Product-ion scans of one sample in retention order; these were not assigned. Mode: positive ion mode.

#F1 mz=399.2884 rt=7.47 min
mass/charge:
121.1005 123.0064 129.0539 145.9680 157.1007 171.1198 194.9357 221.0704 231.1852 299.2390 301.2011 369.2451 380.3022 397.3287
I:
84.2 64.5 100.0 64.5 77.6 76.3 89.5 71.1 76.3 80.3 64.5 67.1 63.2 64.5

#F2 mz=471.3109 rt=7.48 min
mass/charge:
182.0191 186.0119 231.0369 241.1304 244.1281 285.1358 301.1665 344.2369 391.2705 420.2134 421.7038 432.1360 456.2688 469.3360
I:
31.0 32.2 34.5 40.2 38.5 31.0 36.2 38.5 29.9 35.0 32.2 30.4 30.4 100.0

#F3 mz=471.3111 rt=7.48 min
mass/charge:
165.0512 184.0778 185.9927 193.1552 229.1619 276.0481 276.1308 284.1483 295.2276 301.1903 331.0429 370.2166 415.1490 469.3306
I:
54.8 92.3 57.7 61.5 69.2 53.8 56.7 59.6 63.4 60.5 56.7 61.5 61.5 100.0

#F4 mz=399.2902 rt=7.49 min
mass/charge:
113.0646 127.1504 140.9857 148.0720 193.0667 194.9422 200.0587 200.1150 213.1645 229.1559 233.0921 240.1083 337.3004 340.3504
I:
68.8 96.2 83.7 77.5 76.2 82.5 100.0 80.0 76.2 68.8 75.0 83.7 73.7 72.5

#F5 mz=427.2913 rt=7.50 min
mass/charge:
104.1076 133.1026 147.1218 157.0925 158.9644 175.1022 184.0409 185.1306 227.1388 237.1569 284.1751 286.8485 329.2530 425.3128
I:
56.6 70.8 53.1 54.9 55.8 52.2 67.2 100.0 53.1 53.9 55.8 53.9 65.5 92.9

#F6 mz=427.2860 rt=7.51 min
mass/charge:
57.9785 99.0810 109.0546 139.0734 181.1034 184.0724 193.1550 197.1333 207.1205 217.1637 237.1337 249.1660 321.2347 332.7177
I:
41.5 42.9 47.0 45.6 42.2 100.0 43.5 44.2 40.1 42.9 46.3 41.5 42.9 49.7

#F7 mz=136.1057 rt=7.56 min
mass/charge:
106.0673 120.0794 121.0890 122.1007 128.9904 134.0972
I:
19.2 15.3 100.0 20.3 10.0 23.3

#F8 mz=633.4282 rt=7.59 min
mass/charge:
90.9775 170.0564 177.0352 184.0732 222.1842 226.9487 251.9793 255.1166 290.0121 295.1114 378.3596 381.1560 491.4045 630.8869
I:
16.7 21.1 17.6 100.0 18.5 18.8 18.2 17.6 16.4 17.9 17.0 18.2 19.6 20.2

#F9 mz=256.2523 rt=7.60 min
mass/charge:
102.0904 103.0522 114.0974 114.1292 116.1066 123.1164 130.1222 131.1246 142.1220 158.1523 172.1073 172.1698 201.2084 214.2260
I:
100.0 15.2 15.2 15.2 49.8 14.2 49.1 16.0 15.8 23.8 15.5 27.9 22.2 16.0

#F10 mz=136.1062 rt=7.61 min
mass/charge:
105.0579 106.0630 107.0602 118.0631 120.0798 121.0872 121.1129 121.1348 122.9508 134.0921
I:
11.9 29.7 8.1 14.4 33.9 100.0 34.2 5.3 8.9 46.7

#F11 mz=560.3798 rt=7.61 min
mass/charge:
104.1075 146.9815 189.1623 200.9530 259.1755 305.2375 305.2687 319.2234 339.2866 447.7712 501.3277 502.3394 503.3274 512.2223
I:
40.3 11.0 11.0 11.9 11.5 20.7 12.1 11.4 22.7 12.3 100.0 27.7 14.5 11.2

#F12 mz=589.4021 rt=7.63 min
mass/charge:
133.0655 146.9823 166.0930 227.1892 261.0338 333.2047 333.2752 375.1873 405.3168 429.3751 479.2980 488.3199 503.2755 513.2855
I:
70.1 100.0 71.1 57.7 59.8 59.8 86.6 62.9 59.8 70.1 67.0 67.0 68.1 74.2

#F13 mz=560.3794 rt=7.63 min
mass/charge:
104.1076 107.0478 184.0755 220.9335 237.1441 265.2435 340.2886 388.3535 401.1645 423.2157 489.2923 501.3325 501.4377 502.3316
I:
36.9 13.2 24.7 12.0 12.4 14.0 13.6 12.8 12.2 20.7 12.4 100.0 12.2 30.0

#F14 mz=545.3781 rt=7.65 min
mass/charge:
161.1344 165.1557 177.0163 182.8707 233.0522 273.1750 289.1412 291.0700 314.2670 389.0600 416.9425 450.3058 461.2632 543.4153
I:
66.7 47.3 48.2 57.4 58.3 100.0 49.1 48.2 52.8 52.8 48.2 51.9 49.1 48.2

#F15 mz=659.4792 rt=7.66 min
mass/charge:
127.1435 161.1318 184.0706 244.0869 261.0211 348.2946 435.1268 477.3528 498.4708 499.4618 505.2914 516.4763 517.4789 518.4734
I:
13.9 13.7 29.2 16.9 13.9 18.3 14.8 16.0 42.5 13.7 20.9 100.0 24.1 14.8

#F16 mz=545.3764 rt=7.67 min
mass/charge:
118.0810 126.0505 135.0215 184.0696 229.9692 275.1055 314.1677 338.7005 362.0432 390.3244 457.3044 479.2888 503.3285 508.2743
I:
87.9 84.9 83.4 77.3 100.0 100.0 74.2 92.4 74.2 80.3 75.8 90.9 80.3 87.9

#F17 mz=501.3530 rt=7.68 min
mass/charge:
135.1117 158.9613 172.0914 193.1987 244.1456 257.0744 268.2596 307.1139 363.1953 373.2773 469.2899 479.3237 485.3294 499.3246
I:
69.0 69.0 76.2 66.7 71.4 65.5 65.5 64.3 64.3 100.0 75.0 70.3 85.7 65.5

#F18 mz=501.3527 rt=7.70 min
mass/charge:
119.0499 158.9614 176.9766 177.0905 242.9068 249.0840 270.1245 286.9862 299.1830 392.6799 442.3091 459.1798 465.3585 486.3126
I:
81.1 78.2 82.6 98.5 82.6 82.6 85.5 73.9 92.7 89.8 91.3 76.8 100.0 100.0

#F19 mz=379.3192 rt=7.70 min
mass/charge:
95.0519 121.1042 142.0746 155.0069 157.0999 158.1021 159.1167 160.1154 175.1493 194.1102 195.1264 293.1824 311.1910 323.2779
I:
22.0 20.3 34.4 19.3 100.0 32.8 35.1 18.6 19.3 20.9 19.3 31.4 22.3 22.0

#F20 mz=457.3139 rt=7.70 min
mass/charge:
96.0908 104.1051 135.0844 139.1108 154.9425 157.1002 166.0598 184.0695 203.1907 235.0892 253.1586 261.1304 359.2660 409.2330
I:
66.7 50.9 55.3 54.4 52.6 48.2 50.9 100.0 67.5 46.5 48.2 48.2 48.2 57.0

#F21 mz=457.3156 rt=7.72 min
mass/charge:
122.0544 158.9642 184.0735 186.0956 197.0633 222.0860 227.1415 268.1950 275.0005 289.1129 313.1999 352.2953 442.2841 455.3333
I:
64.6 64.6 78.1 71.8 70.8 64.6 67.7 93.8 64.6 76.1 100.0 68.8 61.4 72.9

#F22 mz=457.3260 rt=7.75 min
mass/charge:
123.1141 149.0929 164.0883 174.0237 187.0142 196.2092 205.1172 261.1078 275.1620 300.1889 304.2715 371.8795 398.0099 441.2297
I:
69.2 61.5 67.0 100.0 62.6 63.7 64.8 70.3 64.8 64.8 62.6 62.6 71.4 72.5

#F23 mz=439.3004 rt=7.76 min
mass/charge:
119.0824 121.1085 165.0917 166.0623 185.0760 185.1356 187.0632 209.1076 213.1611 236.9236 255.2273 256.2171 271.1033 317.1666
I:
72.0 86.7 97.3 85.3 93.3 100.0 77.4 78.7 85.3 97.3 76.0 73.4 96.0 82.7

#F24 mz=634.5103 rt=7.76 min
mass/charge:
131.0712 136.0621 184.0734 226.9506 304.2592 305.2657 350.2658 353.2656 353.7496 354.2658 430.9149 431.3612 503.7937 617.3474
I:
6.2 5.4 5.6 13.0 38.3 16.1 5.4 100.0 5.0 24.0 5.6 5.2 5.3 8.3

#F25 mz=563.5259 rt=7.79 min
mass/charge:
104.1078 114.0901 128.1067 135.1175 137.1323 165.1613 170.1545 184.0721 247.2431 248.2475 265.2504 266.2536 282.2762 283.2818
I:
14.1 18.0 9.7 11.7 9.7 9.8 12.9 26.3 26.3 11.4 40.4 10.2 100.0 18.2

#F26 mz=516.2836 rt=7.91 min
mass/charge:
107.9679 141.0087 145.9959 151.0356 176.9906 241.1320 277.0760 375.2095 445.2660 446.2694 447.3025 455.2675 461.1678 500.7905
I:
13.6 13.9 13.1 14.8 34.3 24.1 14.1 14.8 100.0 23.6 14.4 13.6 13.6 14.8

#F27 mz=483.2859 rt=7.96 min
mass/charge:
104.1071 123.1164 135.1223 147.1171 214.1655 220.9225 243.2023 259.1956 295.0297 295.1528 354.2376 357.2426 425.3435 441.3267
I:
44.0 26.5 25.4 26.5 24.6 23.9 22.7 22.7 26.1 23.5 25.8 100.0 23.1 28.8

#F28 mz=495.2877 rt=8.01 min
mass/charge:
136.1133 189.0912 191.0679 301.1589 321.2060 328.1773 359.2133 369.2422 370.2519 371.2507 427.3409 441.2213 457.2842 493.3062
I:
20.8 20.4 22.1 18.7 21.1 26.0 19.0 100.0 32.2 20.1 19.7 24.9 21.4 21.8

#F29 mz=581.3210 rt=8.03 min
mass/charge:
97.1021 125.0583 143.0676 155.0083 184.0721 199.0985 217.1048 226.9471 279.0598 453.3254 465.3620 483.3632 484.3893 579.3230
I:
12.8 15.3 26.7 23.0 15.9 48.9 17.7 16.5 20.8 16.3 15.1 100.0 21.4 20.2

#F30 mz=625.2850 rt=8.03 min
mass/charge:
93.0656 97.0960 124.9420 142.9486 149.1000 158.0768 178.0939 180.0688 216.9813 261.1718 288.9344 350.1909 466.3255 572.3969
I:
58.2 59.2 69.9 60.2 56.3 68.9 56.3 56.3 100.0 56.3 71.8 62.1 58.2 63.1

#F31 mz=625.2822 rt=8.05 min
mass/charge:
136.0385 137.0571 184.0700 288.9138 292.0139 299.0824 325.2086 327.0811 341.0349 347.1915 445.3308 448.3176 477.2863 581.2676
I:
67.0 69.2 64.8 100.0 64.8 62.6 64.8 69.2 90.1 62.6 64.8 64.8 65.9 74.7

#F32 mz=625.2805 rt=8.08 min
mass/charge:
109.0979 124.9374 147.0728 199.0316 200.9503 221.1076 262.2082 268.1355 309.1433 369.2199 370.2723 465.3057 475.2753 607.3928
I:
52.6 49.1 50.0 54.4 100.0 57.0 49.1 49.1 49.1 49.1 58.8 59.7 59.7 51.8

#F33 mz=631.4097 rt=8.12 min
mass/charge:
110.0547 128.1489 165.1128 200.9466 229.0959 243.9447 335.2243 447.2464 478.2809 512.3546 559.2723 616.4548 629.3768 629.4120
I:
79.7 78.2 91.3 76.8 76.8 92.8 79.7 78.2 91.3 92.8 91.3 82.6 79.7 100.0

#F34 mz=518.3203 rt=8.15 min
mass/charge:
152.0406 177.0483 201.0703 307.1984 313.0970 331.3034 341.2848 345.2708 403.2805 445.2615 483.3769 495.3117 516.2606 516.3661
I:
67.6 73.0 87.9 89.2 77.1 71.7 67.6 81.1 83.8 91.9 70.3 100.0 75.7 69.0

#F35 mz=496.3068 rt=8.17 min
mass/charge:
133.0841 160.9905 161.0158 192.1329 201.0816 209.0726 219.1006 226.9498 453.2715 453.3274 454.3356 456.2933 457.3140 493.8246
I:
52.0 52.8 45.7 46.5 52.0 53.6 48.8 67.0 47.3 100.0 50.4 47.3 67.0 59.1

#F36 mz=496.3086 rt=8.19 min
mass/charge:
175.9514 191.1112 226.9536 233.2139 237.1200 281.1140 288.9188 294.9555 453.3372 455.2990 457.2555 457.3271 458.3332 463.3142
I:
11.4 10.8 20.5 11.8 11.6 11.0 11.6 12.0 18.9 10.8 12.7 100.0 24.5 11.4

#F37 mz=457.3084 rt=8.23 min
mass/charge:
101.0619 123.1143 129.0695 137.0646 152.0823 178.0985 189.0119 220.1270 324.1375 371.2547 413.4999 439.3149 455.2900 455.3344
I:
18.6 21.8 18.6 18.6 18.6 20.8 18.6 19.5 22.2 17.9 17.9 19.9 19.5 100.0

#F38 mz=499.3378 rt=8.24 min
mass/charge:
158.9636 177.0907 183.1185 184.0743 189.0968 229.0412 372.2600 439.3224 457.3305 458.3262 459.2740 483.3900 497.3077 497.3419
I:
51.7 35.7 32.4 33.0 40.7 35.2 58.3 37.9 96.7 100.0 34.6 34.6 47.8 47.8

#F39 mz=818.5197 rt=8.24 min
mass/charge:
104.1116 125.0652 155.1458 184.0729 226.9430 256.7943 267.1044 277.1785 391.3444 478.9285 560.4718 617.4755 635.4730 815.5583
I:
11.5 11.2 12.1 100.0 18.6 11.9 11.7 18.1 14.7 12.7 12.5 47.1 11.2 20.9

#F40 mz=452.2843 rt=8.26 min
mass/charge:
109.1006 122.0679 135.0453 167.0697 211.0865 249.1539 265.1116 306.2545 327.7708 389.1554 419.3041 449.3002 450.2269 450.2734
I:
81.8 76.6 77.9 100.0 74.0 68.9 70.2 75.3 74.0 79.2 80.5 71.4 74.0 80.5

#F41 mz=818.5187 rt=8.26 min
mass/charge:
184.0731 184.1114 226.9472 249.1947 284.1218 341.3076 382.2180 467.3843 617.4758 618.4957 647.3548 783.5278 816.4706 816.5615
I:
100.0 10.2 12.0 10.6 9.9 11.6 9.7 11.8 16.6 25.5 11.8 9.7 12.1 18.0

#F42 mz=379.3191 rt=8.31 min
mass/charge:
105.0700 107.0859 109.1022 123.1150 131.0823 133.0996 137.1325 145.1010 147.1147 157.0970 159.1172 199.1499 295.1985 331.2122
I:
34.7 38.2 40.1 45.7 73.6 31.2 33.6 100.0 54.6 32.0 40.1 44.1 35.7 75.5

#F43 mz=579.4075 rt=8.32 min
mass/charge:
142.1221 184.0693 197.0857 263.1218 301.2114 302.2138 309.6764 310.0477 317.1633 347.3372 410.3129 419.2541 483.3656 577.3654
I:
13.1 23.5 13.7 13.5 100.0 35.1 16.8 15.5 14.4 13.5 16.1 18.7 18.5 18.7

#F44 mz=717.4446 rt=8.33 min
mass/charge:
184.0735 185.1496 206.1137 221.1767 222.1575 226.9577 301.2064 349.2580 440.7668 516.3349 636.2772 647.4129 656.4140 715.4097
I:
100.0 45.7 57.8 63.5 35.7 56.4 92.8 42.8 38.6 37.8 40.7 47.1 37.1 54.3

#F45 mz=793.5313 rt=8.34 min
mass/charge:
158.9619 164.1015 181.0884 184.0775 206.1527 212.0647 221.1728 250.1766 251.1773 266.1733 308.2461 362.3079 421.8954 589.3931
I:
32.6 24.2 22.1 54.1 25.2 22.1 100.0 50.3 44.6 43.9 23.1 23.8 22.8 21.8

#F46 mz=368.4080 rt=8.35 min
mass/charge:
145.1009 155.0417 157.1028 161.0385 161.1319 199.0660 202.1667 237.0065 301.2141 324.3166 329.2453 366.1111
I:
73.8 75.0 52.4 100.0 56.0 70.2 57.1 63.1 56.0 45.2 38.1 35.7

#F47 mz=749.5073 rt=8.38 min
mass/charge:
184.0713 202.0672 226.9509 313.0928 336.9229 337.1823 343.2170 409.1398 429.2676 463.2752 465.3344 479.1921 486.3351 525.2803
I:
66.2 31.3 43.3 29.4 28.3 30.3 44.3 28.3 28.3 100.0 28.3 41.8 31.8 30.3

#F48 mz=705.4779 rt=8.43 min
mass/charge:
118.0603 226.9499 261.1481 298.1873 329.1388 336.1587 362.9262 393.3095 479.3666 519.4031 605.4329 607.4374 669.3236 702.3967
I:
36.8 100.0 36.8 39.4 36.8 38.1 37.4 34.8 40.6 37.4 41.3 40.0 36.1 36.8

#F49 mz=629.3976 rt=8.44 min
mass/charge:
184.0698 193.0177 255.2131 304.2562 327.2334 328.2585 346.2756 433.1101 484.3821 497.2909 499.3133 534.4327 585.3585 626.4188
I:
32.2 39.7 33.9 32.7 100.0 36.8 37.4 42.1 33.9 32.7 33.9 33.9 37.4 55.5

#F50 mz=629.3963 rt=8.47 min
mass/charge:
125.0562 138.0916 167.0693 193.0830 197.0382 251.1741 289.1549 313.2695 325.0410 349.1050 351.1718 494.3261 533.3719 627.4117
I:
74.1 71.6 76.5 69.1 83.9 76.5 81.5 67.9 72.8 82.7 79.0 100.0 92.6 71.6

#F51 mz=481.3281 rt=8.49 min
mass/charge:
97.0628 104.1081 163.0752 163.1464 199.0573 209.1155 211.1436 223.0626 239.1035 417.3203 421.3224 439.3090 441.3425 479.3398
I:
76.3 85.0 96.2 86.3 76.3 88.8 58.8 67.5 70.0 72.5 67.5 100.0 63.8 68.8

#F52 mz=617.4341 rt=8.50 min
mass/charge:
231.1117 259.0921 310.3103 336.2149 345.1224 435.3134 475.3458 481.3481 519.3594 519.3792 548.3858 597.3614 615.3965 615.5885
I:
65.2 53.3 63.0 63.0 58.7 57.6 64.1 60.9 54.3 53.3 63.0 55.4 61.9 100.0

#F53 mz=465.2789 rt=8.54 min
mass/charge:
124.0412 139.0749 149.0979 150.0983 165.0560 187.0415 217.1166 225.0855 355.6876 357.2383 358.2448 359.2472 403.3472 459.3121
I:
18.8 28.1 20.4 20.1 33.0 23.3 19.1 21.7 22.3 100.0 54.7 35.0 24.3 30.1

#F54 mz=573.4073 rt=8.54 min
mass/charge:
153.0508 158.9606 208.1010 226.9555 301.8949 310.9208 341.2993 346.1883 423.2652 475.3288 503.3649 505.3138 524.3536 541.8624
I:
78.3 100.0 65.1 72.3 77.2 74.7 74.7 74.7 73.5 68.7 86.8 92.8 65.1 71.1

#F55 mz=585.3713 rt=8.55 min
mass/charge:
152.0688 156.1414 158.9967 175.9509 179.1010 187.0824 217.1107 226.9540 260.1184 336.9271 425.2780 489.3521 490.3568 500.4181
I:
67.1 44.5 39.7 45.2 43.8 43.8 42.5 100.0 50.7 47.2 41.8 80.8 87.7 45.2

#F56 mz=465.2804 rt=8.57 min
mass/charge:
123.1162 139.0777 147.0778 166.0544 177.0920 181.0851 193.1213 195.1010 262.9346 313.1068 357.2346 358.2514 392.2889 417.3930
I:
80.9 78.6 47.6 46.8 85.7 54.7 48.4 48.4 54.0 46.8 100.0 77.8 54.7 58.7

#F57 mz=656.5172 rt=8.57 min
mass/charge:
99.1283 144.1002 145.0526 169.1565 184.0727 225.0762 285.9382 297.2785 305.1257 379.7262 507.2295 533.4719 617.4059 654.4573
I:
50.8 44.4 59.5 43.7 66.7 42.9 66.7 46.0 43.7 56.3 61.1 44.4 43.7 100.0

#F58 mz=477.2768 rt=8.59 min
mass/charge:
107.9661 129.0693 161.0586 173.0590 265.1723 273.1454 273.2145 306.1281 307.1632 355.2335 369.2410 370.2384 403.2202 475.3232
I:
20.7 16.7 17.0 15.4 19.3 14.4 16.7 16.4 15.4 21.3 100.0 17.4 16.4 30.8

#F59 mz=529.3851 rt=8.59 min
mass/charge:
131.0484 140.1360 155.0688 200.9629 226.9494 235.1319 248.1206 249.2567 290.1133 341.2881 348.1758 451.1126 488.3158 527.3696
I:
79.4 88.2 69.1 83.8 85.3 76.5 88.2 76.5 79.4 100.0 72.0 72.0 77.9 79.4

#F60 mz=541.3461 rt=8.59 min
mass/charge:
127.0514 129.9889 155.0317 166.0931 184.0783 195.0818 197.9806 200.9503 258.1896 305.2095 404.3079 479.2896 507.2213 539.3931
I:
25.7 29.5 27.9 26.8 24.6 35.5 33.3 100.0 25.7 32.2 27.3 38.8 26.2 51.9

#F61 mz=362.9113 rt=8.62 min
mass/charge:
104.9640 121.0953 149.0247 150.8965 158.9669 200.9458 204.9433 226.9498 295.1106 306.2568 322.2693 347.2032 361.2395 361.3055
I:
36.9 25.0 73.8 34.4 98.8 26.9 28.7 39.4 28.1 31.3 28.7 21.3 100.0 48.1

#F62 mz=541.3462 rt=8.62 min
mass/charge:
155.0811 182.0426 184.0728 200.9507 210.0547 210.9989 270.2911 315.1494 391.2729 413.2159 418.3087 425.2816 497.2794 499.3452
I:
20.2 18.5 23.3 100.0 19.5 16.1 16.4 19.2 18.2 17.5 18.5 17.8 18.5 22.9

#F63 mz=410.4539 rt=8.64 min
mass/charge:
139.0755 147.0321 147.1214 149.1367 159.1166 162.1388 187.2211 193.0828 195.0985 242.2841 259.0761 259.1433 345.2222 346.2399
I:
74.1 74.1 84.7 76.5 69.4 100.0 65.9 68.3 72.9 76.5 64.7 64.7 65.9 76.5

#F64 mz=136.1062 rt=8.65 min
mass/charge:
91.0572 104.0588 106.0646 107.0728 118.0645 119.0749 120.0804 121.0888 121.1503 122.0938 123.0569 124.0812 134.0946 136.1097
I:
10.0 8.9 23.9 8.3 11.9 14.0 50.9 100.0 3.2 18.4 8.3 10.4 11.4 31.6

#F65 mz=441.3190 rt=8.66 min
mass/charge:
111.1156 122.1051 133.0635 133.1094 149.0932 154.0868 161.1321 163.0831 180.1441 197.1334 199.1504 205.1632 218.1562 383.3387
I:
82.9 71.1 68.4 100.0 71.1 73.7 92.1 81.6 77.6 72.4 84.2 71.1 79.0 72.4

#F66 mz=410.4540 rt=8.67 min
mass/charge:
107.9663 111.1177 131.9935 139.0710 162.0833 163.1086 167.0694 186.2223 189.1625 230.1510 242.2873 317.1635 318.2206 393.3377
I:
59.4 62.5 70.8 67.7 61.4 57.3 70.8 79.2 70.8 61.4 58.3 59.4 94.8 100.0

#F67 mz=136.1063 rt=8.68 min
mass/charge:
91.0535 95.0870 105.0541 106.0625 107.0686 108.0781 110.0693 119.0741 120.0806 121.0886 122.0591 122.0926 123.0152 134.0944
I:
11.8 8.7 7.7 13.5 11.8 9.8 7.9 11.2 43.4 100.0 11.4 13.5 7.1 12.0

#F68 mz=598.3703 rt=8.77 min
mass/charge:
143.0676 203.0415 242.9250 289.2253 298.0579 358.2890 395.9038 396.8984 441.2918 515.3204 527.3256 529.2925 529.3383 595.3831
I:
52.0 61.2 58.2 71.4 55.1 82.6 63.3 51.0 59.2 59.2 56.1 63.3 52.0 100.0

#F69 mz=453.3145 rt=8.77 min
mass/charge:
125.0559 140.9616 149.0587 151.0773 189.0114 189.1209 211.1028 213.1638 315.2091 380.1801 385.1906 385.2459 451.2816 451.3656
I:
72.0 100.0 72.0 74.6 76.0 76.0 76.0 65.3 89.3 58.6 81.3 90.6 88.0 65.3

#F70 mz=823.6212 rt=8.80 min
mass/charge:
183.1022 184.0749 379.2745 385.2264 395.2158 401.3427 421.3232 423.3214 424.3241 425.3246 441.3323 442.3355 687.4250 821.4727
I:
3.8 7.3 4.3 3.2 3.4 4.2 4.0 100.0 30.2 6.9 19.7 6.4 4.2 5.2

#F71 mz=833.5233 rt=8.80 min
mass/charge:
184.0733 294.9388 349.2684 376.9281 423.3273 430.2666 431.3163 435.3347 436.3165 445.3235 587.4318 649.3595 688.4620 700.5266
I:
100.0 39.3 31.4 30.9 63.9 40.3 62.8 99.0 46.6 31.9 38.7 32.5 36.6 31.4

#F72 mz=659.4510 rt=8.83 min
mass/charge:
104.1097 138.0382 249.1066 260.2154 263.2599 296.2649 351.2917 516.4800 517.4890 519.3787 534.4875 536.4801 555.8698 619.1752
I:
34.4 40.4 34.4 31.1 62.3 32.2 35.0 79.2 43.2 32.2 100.0 37.2 36.6 32.8

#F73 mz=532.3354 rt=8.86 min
mass/charge:
161.1015 173.0747 188.0990 255.1447 403.3282 424.2893 465.3479 485.3818 487.3259 508.9170 529.3809 529.4118 530.3562 530.3974
I:
38.3 42.6 41.1 40.4 37.6 36.9 54.6 36.9 41.1 61.0 100.0 36.2 38.3 53.2

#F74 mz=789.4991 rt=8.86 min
mass/charge:
184.0667 189.0774 226.9480 294.2328 310.9225 348.1870 351.2425 369.1406 382.8629 425.2122 434.3176 460.0245 538.3887 574.9050
I:
86.1 66.4 100.0 63.4 71.3 59.4 65.4 66.4 68.3 61.4 60.4 59.4 69.3 63.4

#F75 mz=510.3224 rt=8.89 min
mass/charge:
143.0700 185.1109 227.0630 231.0993 233.0700 319.2535 341.2434 341.2949 439.3247 448.3011 450.3386 467.3044 477.3692 508.3515
I:
73.0 77.8 100.0 77.8 81.0 76.2 100.0 87.3 77.8 77.8 74.6 88.9 85.7 82.5

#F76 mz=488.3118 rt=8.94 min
mass/charge:
102.0789 124.0769 144.0744 158.9644 163.1141 200.9532 209.1304 245.0615 247.1190 285.9358 343.2697 390.1135 471.3936 486.3617
I:
56.0 75.0 100.0 57.2 67.9 58.3 61.9 57.2 58.3 59.5 83.3 70.3 60.7 57.2

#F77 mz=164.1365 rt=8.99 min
mass/charge:
106.0682 107.0781 120.0808 121.1067 133.0797 134.0970 135.1018 135.1262 136.0578 136.1025 147.1016 148.1102 149.0885 149.1187
I:
13.9 13.9 32.9 13.9 17.7 66.1 100.0 16.0 16.8 19.3 16.6 29.7 14.4 26.5

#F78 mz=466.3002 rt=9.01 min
mass/charge:
155.0122 165.0895 262.9221 263.2707 329.2438 340.2161 354.2933 393.3434 401.3611 429.3061 433.7587 447.3281 463.3823 464.3355
I:
66.7 63.0 63.0 59.3 82.7 70.4 79.0 63.0 67.9 100.0 75.4 60.5 71.6 87.7

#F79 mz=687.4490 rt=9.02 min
mass/charge:
131.0669 148.0114 170.0668 224.0616 239.0917 343.1591 345.2822 445.2362 465.2048 502.4913 641.4179 680.8466 685.4047 685.4847
I:
52.8 60.2 53.7 54.6 74.0 54.6 58.3 58.3 57.4 62.0 66.7 57.4 100.0 65.7

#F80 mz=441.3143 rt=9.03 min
mass/charge:
110.1027 121.0650 133.0981 159.1201 173.0935 175.1085 200.9549 214.1392 217.1581 222.8909 315.1186 327.2595 331.2641 439.3017
I:
76.8 85.5 79.7 84.1 95.6 79.7 85.5 88.4 79.7 100.0 78.3 78.3 82.6 82.6

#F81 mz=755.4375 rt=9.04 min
mass/charge:
177.1624 232.9070 265.9546 315.2847 337.1763 493.3037 668.5131 687.4175 687.4818 688.4849 689.5012 720.4205 740.5641 752.3795
I:
11.8 10.1 10.1 12.8 12.2 10.5 11.8 14.1 100.0 56.4 24.4 10.5 12.0 14.5

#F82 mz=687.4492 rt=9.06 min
mass/charge:
151.9815 158.9600 169.9947 219.1062 271.1327 293.1617 294.9465 415.2696 533.3989 613.4370 617.3768 649.5112 684.5525 685.4617
I:
53.2 55.9 100.0 58.6 60.3 55.9 52.3 62.2 66.7 62.2 54.9 60.3 61.2 65.8

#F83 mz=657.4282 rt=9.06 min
mass/charge:
165.0942 188.0934 250.1151 260.0604 301.1343 414.3738 440.0639 519.4041 521.3744 589.4639 592.4731 593.4763 655.3669 655.4428
I:
51.8 45.3 47.2 69.4 56.5 49.1 50.0 53.7 48.1 74.0 52.8 46.3 46.3 100.0

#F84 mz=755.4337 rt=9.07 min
mass/charge:
158.9630 184.0732 191.9782 226.9525 310.9346 313.2444 336.9204 383.3223 447.3456 518.4702 526.1248 540.4730 687.4830 688.4805
I:
16.3 14.9 14.6 18.8 14.6 14.1 13.9 19.3 14.9 16.8 16.3 16.1 100.0 58.6

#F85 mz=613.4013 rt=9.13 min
mass/charge:
174.9439 184.0703 191.1052 211.0946 213.1438 221.0757 249.0024 254.1064 289.1548 355.1323 432.2795 532.3795 553.3749 611.4079
I:
72.6 74.0 74.0 87.6 100.0 86.3 68.5 80.8 72.6 80.8 72.6 75.4 93.1 90.4

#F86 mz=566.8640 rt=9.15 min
mass/charge:
159.0468 226.9506 259.1625 293.1651 294.9403 298.9109 361.2034 362.9214 413.3576 429.2970 515.4655 524.4189 563.4006 564.4275
I:
13.9 100.0 15.3 13.9 37.8 14.3 12.9 28.9 15.5 15.5 16.4 15.3 16.0 20.9

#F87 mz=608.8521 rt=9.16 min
mass/charge:
131.1076 135.0032 165.1275 200.9518 255.0842 281.0862 287.1580 321.1663 407.3065 437.2712 446.3612 463.3511 475.3543 514.8964
I:
15.7 14.3 19.3 100.0 17.4 17.9 16.5 15.7 16.8 15.4 17.6 15.1 15.7 17.6

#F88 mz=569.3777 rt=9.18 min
mass/charge:
149.0952 158.9619 184.0754 200.1199 226.9533 253.1044 315.1870 316.1957 322.1083 428.2908 430.2919 431.3097 499.3226 501.3704
I:
25.9 94.7 32.9 25.4 100.0 23.7 30.7 24.1 24.1 22.8 42.5 35.5 27.6 25.0

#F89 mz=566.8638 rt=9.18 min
mass/charge:
158.9640 173.0744 193.0992 226.9527 259.0854 283.2757 289.0799 293.9423 305.1709 313.2653 393.2986 429.2925 430.3005 431.3035
I:
32.4 14.9 14.7 89.6 17.7 14.9 15.2 14.4 18.5 16.7 20.5 100.0 27.3 18.5

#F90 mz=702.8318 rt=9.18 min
mass/charge:
155.0265 226.9498 228.9514 294.9395 321.1375 362.9281 421.8939 429.2968 430.2912 431.3041 438.5000 494.0490 597.3510 657.4062
I:
17.8 100.0 28.1 28.1 16.7 39.8 17.2 91.8 18.4 28.1 21.9 20.2 17.8 17.2

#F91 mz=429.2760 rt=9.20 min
mass/charge:
107.0849 109.0993 110.0961 111.1091 144.0932 158.9626 161.1292 188.0279 194.9845 205.0440 218.9972 226.9573 259.1689 427.2977
I:
18.8 35.2 18.1 20.1 21.8 100.0 18.8 16.1 19.8 29.9 16.8 27.2 15.8 18.1

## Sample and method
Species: Acropora yongei
Instrument: maXis
Method: C18 UPLC, positive ESI, maXis Q-TOF
Material: coral tissue extract
Extract: 70% methanol
Title: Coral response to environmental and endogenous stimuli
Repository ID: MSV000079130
